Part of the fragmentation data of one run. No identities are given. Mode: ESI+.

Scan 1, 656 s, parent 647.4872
strong (>30%): 645.470 647.485
medium (5-30%): 291.194 293.206 355.285 419.271 557.417 559.433
weak (<5%): 133.102 237.147 263.164 265.177 319.221 353.267 377.267 379.289 381.296 391.242 405.296 417.270 423.315

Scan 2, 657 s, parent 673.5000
strong (>30%): 671.486 673.501
medium (5-30%): 184.074 319.226 355.283 445.295 585.448
weak (<5%): 101.071 109.102 145.081 261.220 273.190 291.193 317.209 318.213 320.223 327.252 331.259 381.302 446.296 467.405 473.329 555.405 557.418 563.468 571.483 583.432 586.458

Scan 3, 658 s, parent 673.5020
strong (>30%): 671.486 673.500
medium (5-30%): 184.072 319.222 355.286 381.304 445.290 585.447
weak (<5%): 95.085 99.083 133.097 135.118 145.085 149.131 273.188 291.194 317.207 320.224 331.266 356.284 377.262 379.282 443.277 446.298 563.463 583.436 586.456 587.454

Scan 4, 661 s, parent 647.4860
strong (>30%): 645.471 647.486
medium (5-30%): 293.211 321.239 323.254 327.252 355.286 475.337 531.398
weak (<5%): 155.142 183.176 263.163 291.196 294.214 322.242 328.257 339.288 356.289 377.270 383.318 409.333 449.320 477.356 493.425 503.369 533.419 534.425 561.446

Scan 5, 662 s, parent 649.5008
strong (>30%): 647.485 649.501
medium (5-30%): 293.209 321.241 323.255 327.253 355.284 447.310 531.401 646.475
weak (<5%): 99.082 173.118 183.174 295.222 339.289 349.238 356.290 377.269 383.313 409.331 449.323 477.355 533.415 534.420 559.431 561.450 562.453 647.366

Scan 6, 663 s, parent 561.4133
strong (>30%): 561.414
medium (5-30%): 257.173 279.158 310.305 409.330 451.382 559.426
weak (<5%): 135.121 258.180 282.279 335.260 437.351 465.398 473.374 474.370 559.521

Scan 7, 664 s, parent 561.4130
strong (>30%): 561.412
medium (5-30%): 257.175 282.282 285.246 451.387 473.361
weak (<5%): 135.117 261.224 297.214 369.290 465.393 559.431 559.528

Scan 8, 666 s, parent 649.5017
strong (>30%): 647.486 649.501
medium (5-30%): 293.209 321.241 355.286 419.277 421.294 559.434 561.446
weak (<5%): 294.213 295.225 323.258 327.253 356.288 377.268 537.452 539.467 560.436 562.450

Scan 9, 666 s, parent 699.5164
strong (>30%): 697.506 699.516
medium (5-30%): 173.079 289.179 291.188 383.315 397.294 405.298 409.331 415.243 417.262 609.457 696.503

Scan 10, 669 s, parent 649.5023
strong (>30%): 647.485 649.500
medium (5-30%): 293.208 321.240 327.253 353.268 355.284 559.433 561.449
weak (<5%): 109.101 124.086 265.178 295.225 323.257 356.287 381.298 391.242 409.333 421.296 447.308 449.318 519.440 537.452 539.462 547.473 560.437 562.454 608.424

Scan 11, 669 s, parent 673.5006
strong (>30%): 673.501
medium (5-30%): 184.073 273.187 293.208 319.221 321.240 353.266 355.286 671.484
weak (<5%): 95.089 109.105 145.086 265.179 274.194 337.273 356.287 377.263 381.302 383.318 391.246 409.330 419.276 445.293 473.321 547.476 557.414 585.448 587.453

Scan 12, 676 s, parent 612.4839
strong (>30%): 127.112 271.191 409.332 465.398
medium (5-30%): 109.100 135.117 265.251 272.194 299.220 313.273 327.257 339.290 353.270 355.283 410.334 437.360 466.398 467.400 577.521
weak (<5%): 83.086 95.086 123.118 149.133 155.141 311.253 325.236 341.308 440.388

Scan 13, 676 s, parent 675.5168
strong (>30%): 673.502 675.518
medium (5-30%): 124.088 184.073 319.228 355.284 381.297 445.291 585.446 587.467
weak (<5%): 126.067 265.175 320.230 321.243 356.293 407.322 409.336 447.305 586.458

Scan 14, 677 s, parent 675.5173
strong (>30%): 673.502 675.517
medium (5-30%): 184.074 293.208 319.224 321.242 355.288 381.302 445.296 447.307 585.448 588.468
weak (<5%): 124.090 125.085 126.068 135.119 145.086 265.177 291.191 356.281 383.322 393.266 407.318 417.261 446.295 563.472 586.458 587.466

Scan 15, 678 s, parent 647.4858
strong (>30%): 647.485
medium (5-30%): 293.205 355.287 381.297 419.274 465.394 559.431 560.438
weak (<5%): 243.163 294.206 383.315 391.240 466.400 487.370 488.387 561.449 576.429 645.474

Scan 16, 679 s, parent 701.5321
strong (>30%): 699.519 701.534
medium (5-30%): 293.207 319.223 611.468 613.482
weak (<5%): 95.084 321.245 381.301 383.318 397.295 407.316 409.336 419.278 467.419 535.444

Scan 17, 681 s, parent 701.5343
strong (>30%): 699.518 701.533
medium (5-30%): 611.468
weak (<5%): 137.132 319.224 321.239 383.315 398.301 407.314 417.264 419.283 613.474

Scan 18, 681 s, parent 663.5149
strong (>30%): 661.506 663.518
medium (5-30%): 121.099 184.074 293.208 321.246 369.300 383.312 421.283 439.204 440.204 495.265 496.269 551.341 573.482 575.460 607.384 660.523
weak (<5%): 261.227 328.252 405.298

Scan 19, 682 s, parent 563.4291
strong (>30%): 561.450 563.431
medium (5-30%): 257.212 264.273 282.278 299.223 369.302 397.335 425.365 447.346 453.393
weak (<5%): 99.080 293.171 327.338 339.298 411.354 419.315 560.507

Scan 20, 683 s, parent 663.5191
strong (>30%): 661.508 663.519
medium (5-30%): 124.088 261.221 321.234 383.311 409.334 439.207 495.271 573.446 575.462 660.530

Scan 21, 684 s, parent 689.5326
strong (>30%): 687.517 689.533
medium (5-30%): 259.177 279.196 319.223 321.243 369.300 405.265 409.327 599.471 600.465 686.439
weak (<5%): 445.301

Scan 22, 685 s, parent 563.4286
strong (>30%): 563.429
medium (5-30%): 285.209 299.219 313.238 369.300 397.337 425.363 439.379 453.395 561.450
weak (<5%): 127.114 264.268 271.191 282.278 293.171 307.192 310.314 321.204 411.347 426.379 447.340 561.400

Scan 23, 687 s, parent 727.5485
strong (>30%): 725.534 727.547
medium (5-30%): 317.209 319.224 409.330 445.294 563.427 639.499
weak (<5%): 121.102 410.329 431.311 443.273 444.281 446.296 561.458 637.480 640.500

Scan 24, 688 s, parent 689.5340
strong (>30%): 687.518 689.532
medium (5-30%): 319.225 369.304 599.509 601.480
weak (<5%): 135.120 145.089 321.241 447.303 599.467

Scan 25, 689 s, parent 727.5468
strong (>30%): 725.532 727.548
medium (5-30%): 317.210 319.227 409.331 443.278 445.295 563.427 637.479 639.495
weak (<5%): 320.225 410.329 431.319 444.278 453.398 561.441 615.491 617.513 638.483 640.500

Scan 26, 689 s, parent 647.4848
strong (>30%): 647.486
medium (5-30%): 355.284 365.230 521.456 543.439 544.442 645.460
weak (<5%): 121.102 411.349 522.461

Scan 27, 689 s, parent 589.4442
strong (>30%): 587.465 589.446
medium (5-30%): 285.207 299.220 479.414 587.549
weak (<5%): 321.203 451.381 501.398

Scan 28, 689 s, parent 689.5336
strong (>30%): 687.517 689.533
medium (5-30%): 319.224 321.238 599.463
weak (<5%): 259.172 261.222 309.206 369.305 445.292 447.309

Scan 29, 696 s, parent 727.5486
strong (>30%): 727.549
medium (5-30%): 321.241 447.308 577.447 639.494 725.537
weak (<5%): 317.209 407.313

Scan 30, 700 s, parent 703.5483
strong (>30%): 701.535 703.548
medium (5-30%): 293.211 319.223 421.294 445.292 613.481
weak (<5%): 294.214 295.224 321.242 383.313 409.332 419.276 422.294 591.502 614.488 615.494

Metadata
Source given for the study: food metagenome
Instrument: maXis
This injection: method: C18 reversed-phase UHPLC, maXis Impact, positive mode; extract: ethanol; material: yogurt
Project: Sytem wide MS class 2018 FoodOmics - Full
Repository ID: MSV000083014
